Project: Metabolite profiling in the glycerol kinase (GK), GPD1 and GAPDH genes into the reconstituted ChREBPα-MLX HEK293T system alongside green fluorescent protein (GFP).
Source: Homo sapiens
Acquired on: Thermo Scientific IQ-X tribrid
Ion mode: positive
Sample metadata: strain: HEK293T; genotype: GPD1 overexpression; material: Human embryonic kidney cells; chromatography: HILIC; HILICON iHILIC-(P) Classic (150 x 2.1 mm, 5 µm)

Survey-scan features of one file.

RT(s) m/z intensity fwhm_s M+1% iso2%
390 129.055 1.5e5 9 - -
390 240.108 1.5e5 8 - -
390 239.139 1.4e5 21 - -
390 451.204 1.4e5 5 - -
390 103.956 1.2e5 13 - -
390 259.129 9.7e4 8 - -
390 116.144 8.8e4 9 - -
390 104.053 4.4e4 29 - -
391 269.040 5.2e5 6 - -
391 290.135 3.8e5 4 - -
391 230.114 3.6e5 6 - -
391 176.092 3.5e5 4 - -
391 186.087 2.8e5 4 - -
391 183.078 2.6e5 6 - -
391 86.060 2.6e5 12 - -
391 126.091 2.5e5 6 - -
391 91.054 2.1e5 6 - -
391 190.083 1.7e5 6 - -
391 234.109 1.2e5 7 - -
391 84.081 1.2e5 9 - -
391 135.068 1.0e5 6 - -
391 287.135 9.7e4 6 - -
391 107.049 8.5e4 9 - -
391 150.055 7.9e4 7 - -
391 182.731 7.7e4 6 - -
391 141.999 6.2e4 17 - -
393 148.097 5.9e5 9 - -
393 344.092 4.9e5 6 - -
393 227.079 3.7e5 6 - -
393 279.119 3.2e5 10 - -
393 228.038 2.4e5 6 - -
393 261.120 1.9e5 7 - -
393 162.658 1.7e5 10 - -
393 207.124 1.2e5 27 - -
393 291.119 9.2e4 6 - -
393 101.071 8.7e4 26 - -
393 306.265 7.2e4 13 - -
393 375.224 6.0e4 18 - -
393 122.027 5.7e4 6 - -
394 250.051 3.4e5 9 - -
394 161.570 1.7e5 10 - -
396 219.098 6.1e5 7 - -
396 161.092 5.6e5 10 - -
396 205.068 2.8e5 7 - -
396 316.151 1.7e5 10 - -
396 158.118 8.2e4 7 - -
396 123.040 7.6e4 18 - -
397 264.108 5.9e5 7 - -
397 304.100 4.9e5 9 - -
397 224.113 3.8e5 6 - -
397 233.059 2.8e5 7 - -
397 76.039 1.7e5 9 - -
397 160.061 1.5e5 6 - -
397 403.230 1.2e5 9 - -
397 319.988 1.1e5 6 - -
397 472.241 7.6e4 8 - -
397 220.093 6.4e4 8 - -
397 96.044 4.0e4 18 - -
399 234.097 2.8e5 7 - -
399 101.017 8.2e4 6 - -
399 145.097 8.0e4 9 - -
399 246.097 6.7e4 9 - -
400 332.096 4.1e5 8 13 -
400 147.115 3.5e5 9 - -
400 196.073 2.2e5 6 - -
400 447.173 1.5e5 8 - -
400 87.279 1.3e5 8 - -
400 101.060 1.2e5 8 - -
400 218.139 1.2e5 6 - -
400 87.280 9.8e4 8 - -
400 171.077 9.4e4 15 - -
400 666.133 8.4e4 6 - -
400 145.653 6.6e4 6 - -
400 370.051 4.8e4 6 - -
400 264.101 3.9e4 8 - -
402 322.107 6.3e5 9 12 -
402 146.093 3.3e5 8 - -
402 211.144 2.5e5 11 - -
402 160.140 2.2e5 6 - -
402 146.128 1.5e5 6 - -
402 161.131 1.4e5 9 - -
402 207.627 1.1e5 12 - -
402 165.058 7.2e4 9 - -
402 146.584 6.5e4 6 - -
402 476.229 5.8e4 9 - -
403 255.108 1.0e5 8 - -
403 493.196 3.4e4 6 - -
405 293.064 6.1e5 8 9 -
405 371.114 4.3e5 9 14 -
405 233.150 9.5e4 6 - -
405 272.134 8.8e4 8 - -
405 242.054 7.8e4 9 - -
405 116.076 7.6e4 18 - -
405 323.064 6.8e4 9 - -
406 397.256 3.6e5 8 17 -
406 83.060 3.0e5 15 - -
406 130.086 2.9e5 8 - -
406 277.090 2.5e5 8 - -
406 131.045 2.4e5 6 - -
406 171.138 2.0e5 23 9 -
